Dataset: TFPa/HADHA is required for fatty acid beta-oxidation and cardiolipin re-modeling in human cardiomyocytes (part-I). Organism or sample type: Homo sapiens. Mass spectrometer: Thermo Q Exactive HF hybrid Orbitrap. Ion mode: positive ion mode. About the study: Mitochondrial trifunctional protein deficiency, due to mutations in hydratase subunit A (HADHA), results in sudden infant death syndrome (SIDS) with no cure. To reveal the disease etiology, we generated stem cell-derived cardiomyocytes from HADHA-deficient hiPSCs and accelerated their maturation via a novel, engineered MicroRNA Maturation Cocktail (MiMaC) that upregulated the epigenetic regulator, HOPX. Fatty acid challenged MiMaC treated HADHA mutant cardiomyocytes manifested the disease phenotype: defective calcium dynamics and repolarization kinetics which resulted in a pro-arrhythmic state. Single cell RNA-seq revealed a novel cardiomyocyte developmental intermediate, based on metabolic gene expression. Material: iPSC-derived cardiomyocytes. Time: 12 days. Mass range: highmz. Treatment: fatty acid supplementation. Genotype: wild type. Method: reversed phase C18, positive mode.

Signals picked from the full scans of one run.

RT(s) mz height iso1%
323 1532.6495 1.3e6 -
323 1900.4534 1.0e6 154
323 1520.8020 9.2e5 -
323 1899.9445 9.1e5 170
323 1521.8692 8.7e5 -
323 1505.1381 8.5e5 -
323 1520.5265 8.2e5 190
323 1477.1028 8.1e5 -
323 1919.9323 6.1e5 -
323 1521.5942 5.7e5 373
323 1913.4413 4.7e5 -
323 1540.1642 4.5e5 -
323 1531.6526 1.3e6 122
323 1915.4335 8.4e5 119
323 1536.5742 7.4e5 -
323 1547.6276 6.7e5 -
323 1910.4140 5.3e5 178
324 1491.1058 7.0e5 -
324 1926.9224 4.8e5 -
325 1550.1336 3.3e7 97
325 1929.9190 7.1e5 211
326 1528.1301 7.2e6 83
326 1555.1853 2.5e6 -
326 1926.4338 4.7e5 -
326 1570.1773 1.2e8 100
326 1600.1484 7.4e6 104
326 1580.1042 6.5e6 99
326 1541.0961 4.1e6 -
326 1558.0987 1.7e6 -
326 1540.0807 1.2e6 -
326 1502.1008 1.1e6 97
326 1592.1607 9.6e5 111
326 1516.0896 9.2e5 105
326 1630.1183 7.2e5 99
326 1954.9251 5.0e5 205
326 1945.4147 4.9e5 123
326 1943.9243 4.5e5 -
327 1546.1778 7.0e7 95
327 1620.1927 2.8e7 100
327 1561.1387 5.2e6 91
327 1576.1462 4.9e6 101
327 1537.1407 4.8e6 85
327 1560.1290 2.3e6 -
327 1533.1007 1.0e6 104
327 1547.2888 1.0e6 -
327 1980.4269 5.1e5 83
327 1968.9247 4.4e5 62
328 1596.1935 4.4e7 100
328 1623.2099 6.8e6 37
328 1646.2087 2.1e6 101
328 1618.1734 8.2e5 111
328 1626.1568 7.4e5 93
328 1597.3073 6.3e5 -
330 1554.1679 5.2e6 95
330 1536.1338 3.7e6 -
330 1604.1759 2.3e6 86
330 1584.1126 2.0e6 117
330 1519.2104 1.3e6 -
330 1568.1643 1.2e6 105
330 1524.1360 1.1e6 110
330 1346.0943 7.4e5 76
330 1534.1772 6.4e5 92
330 1610.1311 5.8e5 -
330 1493.1989 4.9e5 -
330 1498.1224 4.7e5 115
330 1608.1116 4.6e5 -
330 1532.0874 4.4e5 -
333 1580.1974 8.7e6 101
333 1201.3786 4.2e5 139
333 1572.1948 7.9e7 99
333 1504.1333 1.5e7 92
333 1599.2150 1.0e7 53
333 1512.1353 4.2e6 89
333 1594.1766 3.4e6 109
333 1526.1152 3.1e6 87
333 1509.0878 1.8e6 -
333 1606.2168 1.7e6 99
333 1478.1165 1.7e6 86
333 1444.0751 9.3e5 98
333 1283.8201 8.2e5 66
333 1572.4278 6.5e5 101
333 1532.1656 5.6e5 27
333 1468.0721 5.3e5 83
334 1436.0672 3.0e6 91
334 1458.0511 7.1e5 91
334 1540.1596 4.4e5 -
334 1456.0763 4.4e5 75
335 1576.1239 1.4e6 -
335 1305.8001 5.7e5 84
336 1554.1462 1.4e7 98
336 1528.1322 4.9e6 91
336 1580.1646 3.9e6 85
336 1506.0845 3.1e6 106
336 1436.1421 2.8e6 90
336 1588.1624 1.5e6 103
336 1478.1513 1.5e6 83
336 1608.1134 9.4e5 96
336 1544.0962 6.2e5 95
336 1916.8605 4.5e5 119
336 1905.8602 4.5e5 141
336 1309.8359 4.2e5 82
336 1558.5841 4.2e5 58
337 1558.0849 9.8e6 101
337 1520.1020 3.0e6 95
337 1494.0870 2.7e6 81
337 1584.1119 1.6e6 93
337 1523.1114 5.1e5 -
337 1536.1007 1.2e8 96
337 1536.3247 1.1e6 98
338 1512.1032 3.3e7 92
338 1562.1145 8.8e6 98
338 1565.1731 3.5e6 -
338 1502.1130 5.8e5 87
338 1567.1817 5.8e5 34
338 1941.8626 4.9e5 135
339 1534.0911 2.5e6 103
339 1335.8509 1.2e6 72
339 1918.8670 5.7e5 167
339 1591.1836 4.7e5 -
340 1357.8335 1.1e6 87
340 1511.1179 9.3e5 -
341 1464.1714 7.4e6 87
341 1507.1897 6.8e5 41
341 1480.1689 6.7e5 76
341 1440.1732 2.9e6 89
341 1285.8118 1.4e6 80
342 1556.1890 4.8e6 90
342 1532.1998 4.6e6 93
342 1514.1940 3.9e6 98
342 1538.1804 3.4e6 96
342 1259.7966 5.0e5 83
343 1472.1424 7.4e6 96
343 1263.8299 7.0e6 76
343 1466.1860 3.6e6 78
343 1606.2139 3.4e6 109
343 1237.8139 2.8e6 77
343 1624.2250 2.3e6 105
343 1488.1000 2.1e6 87
343 1589.2038 1.4e6 70
343 1518.0910 1.1e6 102
343 1542.1038 8.0e5 112
343 1245.8187 7.1e5 77
343 1511.0926 4.2e5 -
343 1496.1082 1.5e7 91
343 1564.1673 1.2e7 98
343 1546.1569 6.6e6 94
343 1558.2142 4.6e6 106
343 1540.2046 3.2e6 97
343 1520.1037 3.0e6 88
343 1490.1701 2.6e6 95
343 1516.2038 2.4e6 -
343 1582.2134 1.4e6 84
343 1572.1835 7.5e5 97
343 1989.3643 7.0e5 129
343 1470.0984 6.0e5 98
343 1569.1255 4.6e5 -
344 1504.1100 2.7e7 95
344 1498.1577 1.2e7 94
344 1522.1468 2.9e6 102
344 1478.0933 1.9e6 83
344 1526.0867 1.3e6 96
344 1586.1354 8.6e5 103
345 1514.1501 8.5e5 -
345 1588.1602 4.6e5 -
345 1492.2061 5.4e6 97
345 1594.1413 2.3e6 98
345 1517.2085 1.6e6 48
346 1530.1214 2.1e6 95
346 1591.1970 8.1e5 45
346 1524.1691 1.7e6 88
346 1584.2288 7.2e5 89
347 1620.1579 5.0e5 103
347 1543.2220 1.3e6 50
347 1556.1336 4.8e5 92
348 1575.1939 5.1e5 48
349 1550.1839 5.5e5 74
349 1592.2378 5.0e5 95
349 1370.1322 5.0e5 85
350 1236.9640 1.4e6 91
350 1343.9312 1.2e6 -
350 1214.9822 1.2e6 84
350 1342.9277 1.3e6 -
350 1344.9345 5.8e5 -
352 1426.0607 1.2e6 91
352 1499.1647 8.7e5 -
352 1496.1031 1.1e6 74
352 1494.0885 8.6e5 86
353 1404.0789 7.5e6 85
353 1472.1048 4.5e6 93
353 1476.0735 1.8e6 114
353 1544.1063 1.0e6 98
353 1608.1947 7.1e5 100
353 1612.1557 4.5e5 95
354 1454.0943 3.1e7 90
354 1522.1189 1.0e7 97
354 1590.1823 8.2e6 100
354 1511.1885 4.4e6 92
354 1564.1664 3.4e6 98
354 1430.0932 1.7e6 86
354 1548.1484 1.1e6 80
354 1461.1734 1.0e6 80
354 1498.1369 7.2e5 -
354 1504.3298 6.2e5 96
354 1594.1333 5.4e5 122
354 1355.8752 5.4e5 92
354 1616.1998 5.2e5 93
354 1377.8569 4.2e5 80
354 1504.1108 6.5e7 96
354 1526.0863 2.6e6 100
354 1537.2097 7.8e5 96
354 1534.1485 6.0e5 32
354 1890.8785 4.4e5 169
356 1480.1098 1.1e7 92
356 1530.1233 7.2e6 101
356 1464.1353 1.4e6 78
356 1600.2224 1.0e6 95
356 1879.3786 4.2e5 89
356 1514.1511 2.0e7 91
356 1502.0909 7.7e5 112
356 1521.2251 7.2e5 84
356 1574.2043 6.0e5 101
356 1552.1024 5.5e5 100
356 1556.1396 4.5e5 84
357 1524.1966 8.1e6 94
357 1540.1658 6.1e6 96
357 1490.1527 3.8e6 98
357 1536.1317 2.8e6 87
358 1562.1442 1.6e6 86
358 1512.1305 1.1e6 97
358 1573.2677 9.4e5 120
358 1547.1635 6.8e5 -
359 1550.2113 1.0e7 95
359 1572.1945 1.9e6 -
359 1599.2842 2.4e6 148
360 1586.2348 1.3e6 -
360 1621.2621 8.4e5 109
361 1580.6827 4.8e5 80
361 1598.2069 7.9e6 89
361 1598.7095 1.4e6 78
361 1539.1465 1.2e6 -
361 1564.1514 8.6e5 71
361 1993.5224 5.5e5 -
361 1994.0203 4.8e5 -
361 1568.6825 4.3e5 236
362 1518.1765 2.2e6 39
362 1543.1863 2.2e6 47
362 1204.4029 1.3e6 152
362 1587.7147 9.5e5 126
362 1576.2272 7.5e7 97
362 1602.6937 8.7e5 87
362 1632.2059 5.7e5 96
362 1997.0020 5.5e5 69
362 1613.6890 5.4e5 67
362 1997.4953 5.4e5 -
362 1624.2282 4.9e5 -
362 1575.9828 4.4e5 96
363 1584.1946 1.1e7 98
363 1602.2401 5.5e6 97
363 1606.1756 4.0e6 109
363 1610.2391 1.3e6 100
363 1628.1616 1.0e6 93
363 1524.1331 8.6e5 119
363 1626.2382 5.2e5 84
364 1558.1799 4.9e6 97
364 1566.1500 2.4e6 96
364 1592.1641 2.2e6 112
364 1615.1574 1.2e6 56
364 1580.1563 1.4e6 106
365 1588.1297 1.2e6 111
365 1540.1344 1.0e6 92
366 1562.1112 5.0e5 102
366 1490.1173 7.5e5 101
366 1516.1345 7.2e5 86
366 1538.1201 6.2e5 81
367 1512.0982 5.2e5 95
368 1440.1014 9.5e5 90
368 1462.0829 6.7e5 93
368 1484.0650 4.2e5 85
369 1205.0403 4.8e5 88
370 1488.0976 5.5e5 90
371 1231.0552 8.6e5 84
371 1359.8491 2.4e7 76
371 1337.8667 6.5e6 79
371 1466.1159 1.1e6 85
371 1560.1938 4.2e5 85
372 1333.8332 1.0e7 80
372 1311.8512 2.9e6 75
372 1534.1816 7.2e5 95
372 1568.1974 5.6e5 94
372 1492.1321 1.5e7 92
372 1500.1362 8.0e6 94
372 1514.1130 6.1e6 96
372 1522.1173 2.2e6 98
372 1537.0971 1.3e6 -
372 1508.1423 1.2e6 92
372 1518.6171 5.1e5 58
372 1545.0987 4.7e5 69
373 1518.1432 1.6e6 89
373 1536.0923 1.3e6 -
373 1538.0994 7.1e5 54
373 1544.0918 4.7e5 -
374 1526.1520 1.2e6 93
374 1540.1259 7.4e5 88
374 1558.0719 5.5e5 93
374 1548.1353 4.8e5 83
379 1309.8124 6.5e5 78
380 1265.8489 1.7e6 73
380 1287.8304 1.6e6 75
382 1528.2070 7.5e5 95
382 1550.1889 5.4e5 97
382 1562.1805 1.6e6 36
383 1560.1745 2.8e6 100
383 1582.1552 1.4e6 109
383 1604.1364 7.3e5 108
383 1534.1582 6.1e5 96
384 1361.8654 4.4e5 73
391 1587.2159 8.9e5 111
392 1565.2345 2.5e6 107
392 1460.1424 6.3e5 92
393 1626.3621 1.1e7 105
393 1543.2521 3.6e6 96
393 1648.3449 3.6e6 117
393 1611.2767 1.4e6 101
393 1242.0046 9.9e5 161
393 1633.2574 9.6e5 105
393 1517.2362 9.2e5 99
393 1539.2193 6.8e5 93
393 1648.8522 5.6e5 66
393 1528.1702 5.0e5 96
393 1593.2707 4.7e5 -
393 1600.3477 5.5e6 100
393 1228.9975 7.7e5 148
393 1635.8446 5.0e5 81
394 1625.3476 5.8e5 -
394 1636.3427 4.7e5 93
394 1574.3343 9.6e5 92
395 1622.3312 2.0e6 111
395 1596.3100 7.1e5 84
407 1212.0380 5.2e5 85
408 1262.0531 7.4e5 85
409 1339.8874 9.0e5 77
410 1361.8689 1.7e6 74
425 1208.1762 1.4e6 87
449 1318.2379 1.8e6 93
450 1292.2224 1.1e6 89
528 1518.9448 6.8e5 48
528 1539.9268 5.4e5 91
530 1467.9271 9.6e5 97
530 1489.9110 6.9e5 86
531 1424.9676 4.1e6 -
531 1441.9949 4.0e6 -
531 1491.0067 2.4e6 88
531 1496.9616 1.9e6 -
531 1517.9340 1.1e6 -
531 1426.9735 6.5e5 -
533 1467.0066 8.7e7 91
533 1449.9807 7.9e7 90
533 1471.9600 5.9e7 92
533 1493.9393 6.8e6 95
533 1440.9915 5.0e6 -
533 1423.9642 4.6e6 -
533 1445.9460 3.5e6 89
533 1494.4435 2.2e6 49
533 1425.9705 2.0e6 -
533 1442.9984 2.0e6 32
533 1487.9326 1.4e6 88
533 1495.0354 1.4e6 71
533 1516.4266 1.1e6 219
533 1537.0839 9.7e5 84
533 1504.9322 9.6e5 156
533 1450.1877 6.2e5 107
533 1468.2213 6.1e5 -
533 1509.9093 5.4e5 99
533 1472.1749 5.1e5 95
533 1517.0220 4.9e5 101
533 1501.0006 4.9e5 -
534 1515.9248 1.9e6 127
537 1573.8836 5.0e5 104
539 1475.9937 3.4e6 83
539 1493.0223 3.3e6 80
539 1497.9758 2.6e6 87
539 1518.4424 5.1e5 53
539 1507.4513 4.4e5 54
540 1519.9568 1.1e6 85
542 1541.9418 6.6e5 93
552 1425.9795 1.9e6 88
552 1443.0072 1.8e6 92
552 1447.9621 1.4e6 81
552 1493.0237 1.2e6 84
552 1519.0371 8.9e5 100
552 1524.9964 6.3e5 42
552 1506.9486 5.5e5 154
552 1575.8987 4.3e5 105
553 1475.9838 7.4e6 42
553 1495.9540 3.1e6 114
553 1517.9410 1.8e6 95
553 1496.4595 8.8e5 65
553 1518.4425 7.2e5 239
554 1451.9961 2.2e7 89
554 1469.0223 2.2e7 91
